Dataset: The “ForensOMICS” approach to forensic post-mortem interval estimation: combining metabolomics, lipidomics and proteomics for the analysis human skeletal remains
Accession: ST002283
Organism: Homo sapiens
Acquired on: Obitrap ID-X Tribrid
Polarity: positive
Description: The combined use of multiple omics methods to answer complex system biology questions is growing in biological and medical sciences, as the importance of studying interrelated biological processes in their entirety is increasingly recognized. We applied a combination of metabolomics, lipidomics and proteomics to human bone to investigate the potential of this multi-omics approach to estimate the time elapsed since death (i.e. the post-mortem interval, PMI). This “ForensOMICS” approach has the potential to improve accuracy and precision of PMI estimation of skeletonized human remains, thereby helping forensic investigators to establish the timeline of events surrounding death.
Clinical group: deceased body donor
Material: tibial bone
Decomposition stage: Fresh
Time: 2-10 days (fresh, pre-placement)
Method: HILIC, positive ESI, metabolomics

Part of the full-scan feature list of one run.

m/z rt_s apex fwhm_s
759.179 148 1.6e5 3
721.505 148 1.5e5 4
552.351 148 1.5e5 5
563.137 148 1.5e5 3
570.145 148 1.5e5 6
229.154 148 1.5e5 7
709.946 148 1.4e5 9
319.165 148 1.4e5 3
640.535 148 1.3e5 22
508.456 148 1.3e5 5
438.379 148 1.3e5 8
788.608 148 1.2e5 16
696.436 148 1.2e5 17
393.210 148 1.2e5 6
820.011 148 1.2e5 3
731.959 148 1.2e5 4
437.235 148 1.1e5 5
423.275 148 1.1e5 5
744.582 148 1.1e5 10
479.309 148 1.1e5 3
389.257 148 1.1e5 14
616.958 148 1.1e5 22
524.451 148 1.1e5 8
797.998 148 1.0e5 3
368.243 148 1.0e5 20
656.530 148 9.9e4 11
404.218 148 9.6e4 6
844.584 148 9.5e4 3
142.122 148 9.2e4 5
251.136 148 8.8e4 6
921.690 148 8.6e4 10
602.913 148 8.6e4 3
489.313 148 8.2e4 5
153.090 148 8.2e4 4
784.489 148 8.1e4 7
596.712 148 8.0e4 7
390.337 148 7.9e4 6
565.360 148 7.8e4 13
599.880 148 7.6e4 7
305.156 148 7.4e4 9
443.232 148 7.4e4 5
539.717 148 7.3e4 10
452.394 148 7.3e4 10
371.227 148 7.2e4 15
735.021 148 6.9e4 8
323.162 148 6.2e4 4
327.216 148 6.0e4 5
469.862 148 5.6e4 9
685.564 148 5.4e4 10
505.890 149 2.6e5 7
592.158 149 1.5e5 4
574.144 149 8.8e4 4
271.128 149 7.8e4 3
471.795 149 6.7e4 10
445.288 149 5.9e4 6
152.106 149 5.7e4 5
603.164 149 1.3e5 5
659.408 149 1.2e5 4
797.874 149 1.2e5 3
573.893 149 1.1e5 5
614.171 149 1.0e5 2
613.920 149 8.6e4 3
133.086 149 7.8e4 8
251.185 149 6.8e4 9
537.534 149 6.5e4 16
187.126 149 6.3e4 5
464.430 149 6.3e4 8
346.258 149 6.2e4 3
754.474 149 6.1e4 6
611.052 149 5.6e4 5
585.400 149 5.6e4 2
209.138 150 2.4e5 6
324.201 150 6.4e4 3
233.075 150 6.0e4 6
108.055 150 6.0e4 6
773.854 150 7.7e4 2
582.036 150 6.4e4 10
254.137 151 6.1e4 3
305.116 151 6.0e4 3
328.196 152 1.4e5 3
118.086 152 1.1e5 25
281.147 152 8.9e4 8
965.716 152 6.7e4 6
192.138 152 6.6e4 12
689.426 152 6.6e4 2
327.381 152 5.8e4 14
550.418 153 1.8e5 10
377.230 153 1.8e5 5
416.249 153 1.7e5 3
304.299 153 2.6e5 10
249.170 153 2.6e5 3
992.743 153 2.3e5 12
238.164 153 2.2e5 3
483.376 153 2.1e5 8
301.215 153 1.8e5 4
372.223 153 1.8e5 3
460.275 153 1.7e5 3
580.428 153 1.6e5 4
920.685 153 1.6e5 6
504.301 153 1.4e5 3
753.971 153 1.2e5 2
493.650 153 1.2e5 20
243.120 153 1.1e5 2
581.702 153 1.1e5 12
568.477 153 1.0e5 12
617.718 153 9.9e4 2
400.306 153 9.5e4 4
525.324 153 9.1e4 3
666.423 153 8.7e4 8
708.510 153 8.7e4 4
457.301 153 8.7e4 3
503.311 153 8.6e4 6
668.982 153 8.3e4 4
215.175 153 8.2e4 6
733.453 153 8.2e4 3
833.637 153 8.0e4 9
690.995 153 8.0e4 9
614.482 153 7.7e4 8
424.363 153 7.5e4 15
804.488 153 7.3e4 5
547.337 153 7.3e4 3
468.389 153 7.1e4 20
572.932 153 6.9e4 4
789.611 153 6.8e4 7
722.508 153 6.8e4 11
779.048 153 6.8e4 3
480.425 153 6.4e4 8
319.226 154 2.2e5 6
755.966 154 5.6e4 3
501.014 155 2.9e5 3
312.201 155 2.3e5 3
390.285 155 2.2e5 5
503.012 155 2.2e5 3
356.181 155 1.4e5 3
443.286 155 1.3e5 3
253.164 155 1.2e5 3
298.201 155 1.1e5 3
612.503 155 9.6e4 10
647.070 155 9.5e4 2
472.983 155 8.8e4 2
137.071 155 7.5e4 4
308.185 155 6.2e4 2
291.195 155 2.6e5 5
362.253 155 2.4e5 6
346.258 155 1.0e5 2
235.117 155 1.0e5 2
416.300 155 1.0e5 3
327.216 155 1.0e5 6
286.164 155 9.5e4 5
217.154 155 6.8e4 4
182.081 156 4.0e5 3
330.202 156 4.0e5 3
232.027 156 3.9e5 2
758.567 156 3.1e5 2
284.160 156 3.1e5 5
269.149 156 3.0e5 3
356.218 156 2.8e5 3
257.149 156 2.7e5 3
245.149 156 2.3e5 3
116.070 156 2.3e5 4
212.128 156 2.1e5 6
366.163 156 2.0e5 3
443.249 156 2.0e5 2
449.275 156 1.9e5 4
197.092 156 1.8e5 3
312.155 156 1.6e5 3
288.180 156 1.5e5 3
432.296 156 1.5e5 3
441.270 156 1.4e5 5
342.227 156 1.4e5 3
231.097 156 1.4e5 2
342.202 156 1.3e5 4
430.264 156 1.3e5 3
347.242 156 1.3e5 2
474.290 156 1.3e5 4
342.165 156 1.3e5 3
300.154 156 1.3e5 4
402.233 156 1.3e5 2
256.154 156 1.2e5 5
189.123 156 1.2e5 2
226.143 156 1.2e5 3
200.128 156 1.2e5 5
354.202 156 1.2e5 2
399.223 156 1.1e5 4
407.204 156 1.1e5 7
325.200 156 1.1e5 5
352.185 156 1.1e5 5
139.111 156 1.0e5 3
154.086 156 1.0e5 4
518.316 156 9.2e4 15
329.231 156 9.1e4 4
268.154 156 9.0e4 5
328.186 156 8.9e4 3
255.133 156 8.0e4 5
112.075 156 7.8e4 10
468.279 156 7.7e4 3
242.138 156 7.3e4 5
450.321 157 4.0e5 3
404.264 157 4.0e5 3
760.582 157 3.7e5 2
275.200 157 3.6e5 3
232.154 157 3.5e5 3
244.154 157 3.4e5 3
364.269 157 3.3e5 2
353.232 157 3.0e5 3
227.102 157 3.0e5 3
214.143 157 2.9e5 3
299.199 157 2.7e5 3
312.191 157 2.7e5 3
256.165 157 2.6e5 3
409.219 157 2.5e5 6
128.070 157 2.5e5 4
429.270 157 2.3e5 3
146.980 157 2.2e5 7
782.567 157 2.2e5 2
123.044 157 2.2e5 3
349.200 157 2.1e5 3
786.597 157 2.0e5 3
714.550 157 2.0e5 3
385.208 157 1.9e5 3
326.231 157 1.7e5 3
364.186 157 1.7e5 6
230.138 157 1.6e5 4
387.238 157 1.5e5 3
385.221 157 1.5e5 3
282.144 157 1.5e5 5
375.216 157 1.5e5 2
315.194 157 1.4e5 3
359.221 157 1.4e5 3
185.128 157 1.4e5 3
361.237 157 1.3e5 4
100.075 157 1.2e5 3
358.233 157 1.2e5 3
465.270 157 1.2e5 3
307.190 157 1.2e5 3
383.228 157 1.2e5 5
142.086 157 1.2e5 3
271.128 157 1.1e5 5
267.095 157 1.1e5 5
230.149 157 1.1e5 2
452.250 157 1.1e5 3
386.238 157 1.1e5 8
326.206 157 1.1e5 2
156.102 157 1.1e5 3
358.368 157 1.0e5 2
167.117 157 1.0e5 3
541.263 157 1.0e5 3
359.193 157 1.0e5 3
378.165 157 9.9e4 5
211.107 157 9.6e4 5
383.205 157 9.6e4 5
430.279 157 8.4e4 3
201.123 157 8.2e4 3
121.966 157 8.0e4 13
140.070 157 7.9e4 3
314.206 157 7.8e4 5
366.227 157 7.7e4 6
120.080 157 7.4e4 3
384.237 157 7.4e4 7
211.132 157 7.3e4 6
348.216 157 7.1e4 5
180.101 157 6.5e4 6
325.227 157 3.7e5 3
211.144 157 2.9e5 3
215.138 157 1.7e5 3
200.237 157 1.4e5 5
356.352 157 1.4e5 3
298.175 157 1.3e5 6
341.181 157 1.2e5 5
267.170 157 1.1e5 5
244.129 157 1.1e5 3
256.128 157 1.0e5 6
367.197 157 7.8e4 6
466.264 157 5.5e4 5
284.206 158 3.2e5 4
481.261 158 2.8e5 3
408.347 158 2.7e5 3
525.287 158 2.4e5 3
328.232 158 2.3e5 3
271.237 158 2.0e5 2
317.258 158 2.0e5 2
177.102 158 2.0e5 3
241.118 158 1.9e5 4
401.239 158 1.8e5 5
278.147 158 1.7e5 2
308.121 158 1.6e5 3
270.180 158 1.6e5 2
152.070 158 1.6e5 3
330.336 158 1.6e5 2
173.128 158 1.5e5 3
350.305 158 1.5e5 3
172.096 158 1.5e5 6
315.202 158 1.5e5 3
242.113 158 1.4e5 2
141.065 158 1.4e5 2
369.212 158 1.3e5 4
350.170 158 1.3e5 3
409.184 158 1.3e5 2
453.209 158 1.3e5 4
268.128 158 1.2e5 4
333.253 158 1.2e5 3
372.259 158 1.1e5 3
279.144 158 1.1e5 6
174.112 158 1.0e5 7
157.097 158 9.8e4 4
124.075 158 9.8e4 3
139.086 158 9.2e4 6
111.055 158 9.1e4 3
130.086 158 8.9e4 5
199.144 158 8.5e4 4
384.295 158 7.3e4 10
280.164 158 7.2e4 3
452.321 158 7.1e4 20
367.269 158 7.0e4 14
155.081 158 6.4e4 3
596.142 158 2.5e5 4
494.112 158 1.3e5 3
569.313 158 1.3e5 3
184.107 158 5.8e4 8
337.184 159 6.0e4 3
146.060 159 3.9e5 3
408.168 159 3.9e5 4
370.735 159 3.5e5 3
379.248 159 3.0e5 5
294.105 159 2.5e5 4
336.289 159 2.0e5 3
233.078 159 1.7e5 3
129.102 159 1.2e5 4
566.363 159 1.1e5 3
595.147 159 9.7e4 3
256.190 159 8.8e4 2
312.289 159 8.5e4 3
171.112 159 8.5e4 7
423.221 159 7.5e4 3
290.268 160 3.5e5 3
392.748 160 2.4e5 5
316.186 160 2.1e5 5
115.086 160 1.9e5 3
414.761 160 1.8e5 4
166.086 160 1.7e5 5
581.149 160 1.3e5 4
396.310 160 9.3e4 3
230.247 160 8.9e4 3
636.778 160 8.4e4 16
583.146 160 8.1e4 2
307.237 160 7.2e4 3
236.164 160 6.9e4 3
274.273 161 2.4e5 3
338.168 161 1.7e5 4
601.281 161 1.2e5 2
665.243 161 1.2e5 2
186.076 161 1.1e5 5
357.177 161 9.7e4 5
301.186 161 8.4e4 6
603.279 161 7.7e4 2
667.240 161 7.4e4 2
226.118 161 5.8e4 3
132.101 161 2.8e5 5
401.763 161 2.5e5 4
828.514 161 2.4e5 5
872.540 161 2.1e5 5
265.115 161 1.5e5 4
436.774 161 1.1e5 4
175.107 161 1.0e5 5
280.226 161 9.0e4 2
380.316 161 8.6e4 4
379.159 161 7.9e4 3
268.154 161 7.2e4 6
292.126 161 7.2e4 3
424.219 161 6.8e4 6
429.212 161 6.4e4 3
376.186 161 6.0e4 3
242.149 162 1.8e5 4
648.379 162 1.2e5 3
225.123 162 3.2e5 4
494.811 162 2.4e5 5
115.050 162 2.2e5 3
560.326 162 1.4e5 3
692.405 162 1.2e5 3
472.274 162 8.2e4 2
736.431 162 7.5e4 3
607.762 162 7.4e4 5
168.123 162 5.7e4 3
277.190 162 5.5e4 3
182.190 163 2.4e5 3
916.566 163 2.4e5 4
960.592 163 2.1e5 3
305.222 163 1.8e5 3
604.352 163 1.4e5 3
110.060 163 1.1e5 4
252.131 163 1.0e5 7
257.222 163 1.0e5 4
159.076 163 9.6e4 3
516.300 163 9.6e4 3
189.052 163 9.4e4 2
858.601 163 8.5e4 4
382.331 163 7.8e4 4
923.636 163 7.2e4 8
198.112 163 7.0e4 6
655.413 163 6.5e4 10
